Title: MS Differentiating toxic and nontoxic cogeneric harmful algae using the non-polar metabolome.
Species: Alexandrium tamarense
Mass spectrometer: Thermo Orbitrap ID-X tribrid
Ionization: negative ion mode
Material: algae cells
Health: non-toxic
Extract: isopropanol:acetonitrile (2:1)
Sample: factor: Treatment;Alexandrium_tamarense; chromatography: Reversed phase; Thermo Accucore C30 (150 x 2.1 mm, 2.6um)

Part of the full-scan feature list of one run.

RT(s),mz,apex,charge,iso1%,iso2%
104,737.326,8.5e4,-,-,-
104,293.180,4.7e5,-,-,-
104,702.442,2.1e5,-,-,-
104,339.199,1.8e5,-,-,-
104,1252.716,1.3e5,1,52,-
104,854.546,8.7e4,-,-,-
105,506.304,1.5e5,-,-,-
105,369.301,1.3e5,-,-,-
105,447.220,1.2e5,-,-,-
105,1138.669,9.3e4,1,84,-
105,393.228,9.3e4,-,-,-
105,350.988,8.2e4,-,-,-
105,676.358,7.7e4,-,-,-
105,421.220,2.8e5,-,-,-
105,357.207,1.9e5,-,-,-
105,173.435,1.4e5,-,-,-
105,1228.757,1.3e5,-,-,-
105,437.023,1.1e5,-,-,-
105,455.014,1.1e5,-,-,-
105,723.339,9.9e4,-,-,-
105,194.989,8.0e4,-,-,-
106,559.312,4.1e5,1,27,-
106,711.267,3.6e5,1,42,-
106,1025.479,1.8e5,1,82,-
106,651.299,1.4e5,-,-,-
106,504.147,7.9e4,-,-,-
106,297.244,3.0e5,1,30,-
106,259.002,1.5e5,-,-,-
106,861.464,1.2e5,-,-,-
106,505.011,9.8e4,-,-,-
106,393.172,8.5e4,-,-,-
106,679.421,8.5e4,-,-,-
107,1023.517,2.2e5,1,54,-
107,837.431,1.9e5,1,48,-
107,577.284,1.9e5,1,31,-
107,250.145,1.7e5,-,-,-
107,720.368,8.1e4,-,-,-
107,519.027,7.8e4,-,-,-
108,520.350,3.0e5,1,33,-
108,392.247,2.3e5,-,-,-
108,1021.502,2.1e5,1,62,-
108,499.269,1.8e5,-,-,-
108,1039.513,1.1e5,-,-,-
108,523.350,8.6e4,-,-,-
108,805.326,2.5e5,1,63,-
108,299.099,1.6e5,-,-,-
108,558.364,9.4e4,-,-,-
108,241.011,9.1e4,-,-,-
109,623.274,1.5e5,-,-,-
109,719.365,1.5e5,-,-,-
109,634.359,1.4e5,1,38,-
109,668.957,9.9e4,-,-,-
109,993.507,9.7e4,1,55,-
109,741.260,9.0e4,-,-,-
109,197.808,8.1e4,-,-,-
109,677.041,8.0e4,-,-,-
109,481.258,4.7e5,1,21,-
109,656.401,1.8e5,1,35,-
109,868.474,1.0e5,1,58,-
109,353.215,9.3e4,-,-,-
110,571.288,2.3e5,1,28,-
110,857.433,2.3e5,-,-,-
110,731.365,1.5e5,-,-,-
110,200.859,1.2e5,-,-,-
110,469.030,1.1e5,-,-,-
110,195.811,9.0e4,-,-,-
110,671.200,1.2e5,1,48,-
110,355.019,1.2e5,-,-,-
110,659.236,9.2e4,-,-,-
110,367.216,9.0e4,-,-,-
111,725.379,2.6e5,-,-,-
111,419.302,1.3e5,-,-,-
111,663.427,1.3e5,1,37,-
111,1265.982,1.1e5,-,-,-
111,387.026,1.0e5,-,-,-
111,367.285,9.8e4,-,-,-
111,707.161,9.1e4,-,-,-
111,909.450,8.7e4,-,-,-
111,300.992,8.4e4,-,-,-
111,529.031,7.9e4,-,-,-
111,701.210,2.5e5,1,49,-
111,733.380,2.1e5,1,48,-
111,449.164,1.8e5,-,-,-
111,504.072,1.7e5,-,-,-
111,502.074,1.7e5,-,-,-
111,849.420,1.1e5,1,58,-
111,858.437,1.1e5,-,-,-
111,395.244,1.1e5,-,-,-
111,639.173,1.0e5,-,-,-
111,458.236,9.7e4,-,-,-
111,756.433,9.6e4,1,62,-
111,898.971,7.9e4,-,-,-
111,180.989,7.8e4,-,-,-
112,423.236,3.2e5,1,28,-
112,418.263,1.9e5,-,-,-
112,449.236,1.6e5,1,29,-
112,706.473,1.6e5,-,-,-
112,441.265,9.2e4,-,-,-
112,671.474,9.0e4,-,-,-
112,506.162,2.0e5,-,-,-
